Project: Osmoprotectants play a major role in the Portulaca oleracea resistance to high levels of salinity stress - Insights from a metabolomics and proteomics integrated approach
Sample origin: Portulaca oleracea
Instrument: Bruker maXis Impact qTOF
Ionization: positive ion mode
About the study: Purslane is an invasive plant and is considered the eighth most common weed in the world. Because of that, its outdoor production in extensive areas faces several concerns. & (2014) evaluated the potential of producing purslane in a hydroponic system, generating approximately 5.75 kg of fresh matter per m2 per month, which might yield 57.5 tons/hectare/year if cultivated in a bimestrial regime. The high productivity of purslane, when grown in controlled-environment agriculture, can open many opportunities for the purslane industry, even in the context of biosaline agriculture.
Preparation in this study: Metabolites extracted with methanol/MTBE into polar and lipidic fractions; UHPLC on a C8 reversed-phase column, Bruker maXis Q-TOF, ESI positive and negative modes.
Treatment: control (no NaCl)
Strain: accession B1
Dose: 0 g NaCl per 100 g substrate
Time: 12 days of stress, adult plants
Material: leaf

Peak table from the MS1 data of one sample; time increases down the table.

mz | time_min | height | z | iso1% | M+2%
797.916 | 17.31 | 8.9e2 | - | - | -
700.512 | 17.32 | 8.0e2 | - | - | -
1013.229 | 17.33 | 9.7e2 | - | - | -
703.631 | 17.34 | 1.4e3 | - | - | -
701.701 | 17.34 | 1.1e3 | - | - | -
705.653 | 17.34 | 1.1e3 | - | - | -
896.645 | 17.34 | 1.1e3 | - | - | -
483.495 | 17.35 | 1.2e3 | - | - | -
722.517 | 17.35 | 8.5e2 | - | - | -
913.667 | 17.35 | 7.6e2 | - | - | -
750.734 | 17.36 | 9.8e2 | - | - | -
308.195 | 17.36 | 8.5e2 | - | - | -
720.603 | 17.36 | 8.1e2 | - | - | -
781.062 | 17.36 | 8.1e2 | - | - | -
935.887 | 17.37 | 1.5e3 | - | - | -
758.887 | 17.37 | 1.1e3 | - | - | -
810.082 | 17.37 | 8.6e2 | - | - | -
654.334 | 17.37 | 8.4e2 | - | - | -
857.698 | 17.37 | 7.6e2 | - | - | -
698.675 | 17.38 | 1.7e3 | - | - | -
721.626 | 17.38 | 1.3e3 | - | - | -
883.719 | 17.38 | 8.4e2 | - | - | -
797.248 | 17.39 | 1.1e3 | - | - | -
1011.918 | 17.40 | 1.0e3 | - | - | -
550.632 | 17.40 | 8.9e2 | - | - | -
926.166 | 17.40 | 8.5e2 | - | - | -
758.224 | 17.40 | 8.0e2 | - | - | -
949.763 | 17.41 | 1.1e3 | - | - | -
939.837 | 17.41 | 9.6e2 | - | - | -
809.580 | 17.41 | 8.5e2 | - | - | -
739.877 | 17.41 | 8.3e2 | - | - | -
1396.237 | 17.41 | 8.1e2 | - | - | -
752.040 | 17.42 | 8.9e2 | - | - | -
505.856 | 17.42 | 8.6e2 | - | - | -
983.707 | 17.42 | 8.3e2 | 2 | 116 | -
368.427 | 17.42 | 8.2e2 | - | - | -
509.851 | 17.42 | 8.2e2 | - | - | -
700.844 | 17.43 | 1.1e3 | - | - | -
438.380 | 17.43 | 1.0e3 | - | - | -
954.686 | 17.43 | 9.1e2 | - | - | -
955.811 | 17.44 | 1.2e3 | - | - | -
361.029 | 17.44 | 1.2e3 | - | - | -
889.811 | 17.44 | 1.0e3 | - | - | -
704.635 | 17.45 | 1.2e3 | - | - | -
936.890 | 17.45 | 8.8e2 | - | - | -
759.223 | 17.46 | 1.0e3 | - | - | -
1042.251 | 17.46 | 8.7e2 | - | - | -
925.665 | 17.46 | 8.3e2 | - | - | -
846.706 | 17.47 | 1.4e3 | - | - | -
430.246 | 17.47 | 1.1e3 | - | - | -
751.538 | 17.47 | 7.8e2 | - | - | -
479.241 | 17.47 | 7.6e2 | - | - | -
867.623 | 17.48 | 8.4e2 | - | - | -
662.152 | 17.48 | 7.6e2 | - | - | -
1010.915 | 17.49 | 1.2e3 | - | - | -
531.853 | 17.49 | 9.5e2 | - | - | -
929.825 | 17.49 | 8.0e2 | - | - | -
829.729 | 17.50 | 1.4e3 | - | - | -
780.561 | 17.50 | 1.3e3 | - | - | -
297.243 | 17.51 | 1.1e3 | - | - | -
933.012 | 17.51 | 8.3e2 | - | - | -
855.625 | 17.51 | 8.0e2 | - | - | -
304.897 | 17.51 | 1.1e3 | - | - | -
874.972 | 17.51 | 9.2e2 | - | - | -
1031.848 | 17.51 | 8.4e2 | - | - | -
680.481 | 17.51 | 7.7e2 | - | - | -
739.206 | 17.53 | 9.5e2 | - | - | -
913.668 | 17.53 | 9.1e2 | - | - | -
836.277 | 17.53 | 8.8e2 | - | - | -
839.103 | 17.54 | 9.4e2 | - | - | -
700.663 | 17.55 | 1.4e3 | - | - | -
1071.272 | 17.55 | 8.8e2 | - | - | -
808.742 | 17.55 | 8.3e2 | - | - | -
837.778 | 17.55 | 8.1e2 | - | - | -
869.701 | 17.56 | 8.1e2 | - | - | -
750.714 | 17.56 | 1.0e3 | - | - | -
961.902 | 17.56 | 9.5e2 | - | - | -
797.918 | 17.56 | 8.0e2 | - | - | -
932.780 | 17.57 | 1.2e3 | - | - | -
623.033 | 17.57 | 9.5e2 | - | - | -
433.334 | 17.59 | 1.0e3 | - | - | -
566.593 | 17.59 | 8.5e2 | - | - | -
810.082 | 17.59 | 8.2e2 | - | - | -
797.583 | 17.60 | 1.1e3 | - | - | -
299.260 | 17.60 | 9.3e2 | - | - | -
417.265 | 17.60 | 7.6e2 | - | - | -
587.576 | 17.61 | 8.1e2 | - | - | -
300.896 | 17.61 | 9.9e2 | - | - | -
531.855 | 17.63 | 8.0e2 | - | - | -
855.626 | 17.63 | 7.8e2 | - | - | -
838.602 | 17.64 | 1.1e3 | - | - | -
758.888 | 17.64 | 1.1e3 | - | - | -
582.621 | 17.65 | 9.0e2 | - | - | -
722.518 | 17.65 | 7.8e2 | - | - | -
868.126 | 17.66 | 1.2e3 | - | - | -
816.931 | 17.66 | 1.1e3 | - | - | -
377.328 | 17.66 | 7.6e2 | - | - | -
849.778 | 17.66 | 8.9e2 | - | - | -
855.956 | 17.66 | 8.4e2 | - | - | -
1023.896 | 17.67 | 1.7e3 | 1 | 58 | -
325.202 | 17.67 | 8.4e2 | - | - | -
523.866 | 17.67 | 8.0e2 | - | - | -
925.666 | 17.68 | 1.0e3 | - | - | -
355.011 | 17.68 | 7.6e2 | - | - | -
692.586 | 17.69 | 1.1e3 | - | - | -
889.807 | 17.69 | 8.0e2 | - | - | -
1043.824 | 17.70 | 1.2e3 | 1 | 95 | -
565.593 | 17.71 | 1.1e3 | - | - | -
715.641 | 17.71 | 9.4e2 | - | - | -
399.392 | 17.71 | 8.7e2 | - | - | -
731.613 | 17.71 | 8.6e2 | - | - | -
306.896 | 17.72 | 1.5e3 | - | - | -
676.610 | 17.72 | 1.0e3 | - | - | -
695.576 | 17.72 | 9.0e2 | - | - | -
781.062 | 17.72 | 8.9e2 | - | - | -
1027.845 | 17.73 | 8.1e2 | - | - | -
815.749 | 17.74 | 1.2e3 | - | - | -
759.224 | 17.74 | 1.1e3 | - | - | -
722.518 | 17.74 | 8.4e2 | - | - | -
888.806 | 17.75 | 1.2e3 | - | - | -
862.790 | 17.75 | 9.0e2 | - | - | -
441.300 | 17.75 | 8.8e2 | - | - | -
981.828 | 17.75 | 8.0e2 | - | - | -
901.811 | 17.75 | 7.8e2 | - | - | -
855.627 | 17.76 | 1.2e3 | - | - | -
664.467 | 17.76 | 1.1e3 | - | - | -
778.235 | 17.76 | 9.1e2 | - | - | -
954.688 | 17.76 | 1.2e3 | 2 | 84 | -
591.609 | 17.76 | 1.1e3 | - | - | -
900.741 | 17.76 | 9.7e2 | - | - | -
378.902 | 17.76 | 9.2e2 | - | - | -
522.599 | 17.77 | 9.6e2 | - | - | -
839.790 | 17.77 | 8.8e2 | - | - | -
816.597 | 17.77 | 8.5e2 | - | - | -
883.767 | 17.78 | 1.1e3 | - | - | -
670.652 | 17.78 | 1.1e3 | - | - | -
710.686 | 17.78 | 9.7e2 | - | - | -
712.555 | 17.78 | 9.5e2 | - | - | -
777.898 | 17.78 | 8.2e2 | - | - | -
831.724 | 17.79 | 1.6e3 | 1 | 73 | 43
587.361 | 17.79 | 9.7e2 | - | - | -
344.230 | 17.79 | 8.6e2 | - | - | -
675.608 | 17.80 | 1.5e3 | - | - | -
739.206 | 17.80 | 9.1e2 | - | - | -
816.750 | 17.80 | 8.8e2 | - | - | -
395.369 | 17.80 | 8.7e2 | - | - | -
701.182 | 17.81 | 9.0e2 | - | - | -
797.914 | 17.81 | 8.1e2 | - | - | -
410.388 | 17.81 | 1.3e3 | - | - | -
691.582 | 17.82 | 1.4e3 | - | - | -
353.268 | 17.82 | 9.8e2 | - | - | -
739.542 | 17.82 | 8.8e2 | - | - | -
395.371 | 17.84 | 8.9e2 | - | - | -
914.822 | 17.84 | 8.4e2 | - | - | -
531.854 | 17.84 | 7.8e2 | - | - | -
690.622 | 17.85 | 1.3e3 | - | - | -
897.145 | 17.85 | 1.3e3 | - | - | -
720.195 | 17.85 | 1.1e3 | - | - | -
453.787 | 17.85 | 8.0e2 | - | - | -
693.498 | 17.85 | 7.9e2 | - | - | -
794.778 | 17.86 | 8.8e2 | - | - | -
835.944 | 17.87 | 7.8e2 | - | - | -
778.567 | 17.87 | 7.6e2 | - | - | -
797.248 | 17.88 | 8.2e2 | - | - | -
441.303 | 17.88 | 8.0e2 | - | - | -
926.668 | 17.88 | 7.7e2 | - | - | -
1129.316 | 17.88 | 7.6e2 | - | - | -
461.365 | 17.89 | 1.2e3 | - | - | -
1013.230 | 17.89 | 9.5e2 | - | - | -
458.262 | 17.89 | 9.0e2 | - | - | -
810.760 | 17.89 | 8.7e2 | - | - | -
961.903 | 17.90 | 1.1e3 | - | - | -
973.768 | 17.90 | 9.3e2 | - | - | -
722.519 | 17.90 | 9.0e2 | - | - | -
523.866 | 17.90 | 9.0e2 | - | - | -
810.083 | 17.91 | 1.0e3 | - | - | -
688.699 | 17.91 | 1.0e3 | - | - | -
913.668 | 17.91 | 9.9e2 | - | - | -
700.846 | 17.91 | 8.8e2 | - | - | -
759.224 | 17.93 | 8.9e2 | - | - | -
356.911 | 17.94 | 1.1e3 | - | - | -
550.632 | 17.94 | 8.1e2 | - | - | -
953.840 | 17.95 | 1.2e3 | - | - | -
846.759 | 17.95 | 1.0e3 | - | - | -
838.789 | 17.95 | 1.4e3 | - | - | -
816.930 | 17.95 | 1.0e3 | 3 | 75 | -
751.539 | 17.95 | 9.1e2 | - | - | -
700.846 | 17.95 | 8.8e2 | - | - | -
308.195 | 17.95 | 8.3e2 | - | - | -
867.624 | 17.96 | 1.0e3 | - | - | -
709.629 | 17.96 | 9.5e2 | - | - | -
687.643 | 17.97 | 8.3e2 | - | - | -
998.915 | 17.98 | 1.3e3 | - | - | -
415.432 | 17.98 | 1.2e3 | - | - | -
874.972 | 17.98 | 1.1e3 | - | - | -
926.168 | 17.98 | 9.4e2 | - | - | -
671.664 | 17.98 | 9.4e2 | - | - | -
839.105 | 17.98 | 9.4e2 | - | - | -
834.719 | 17.98 | 9.2e2 | - | - | -
1071.271 | 17.98 | 9.0e2 | - | - | -
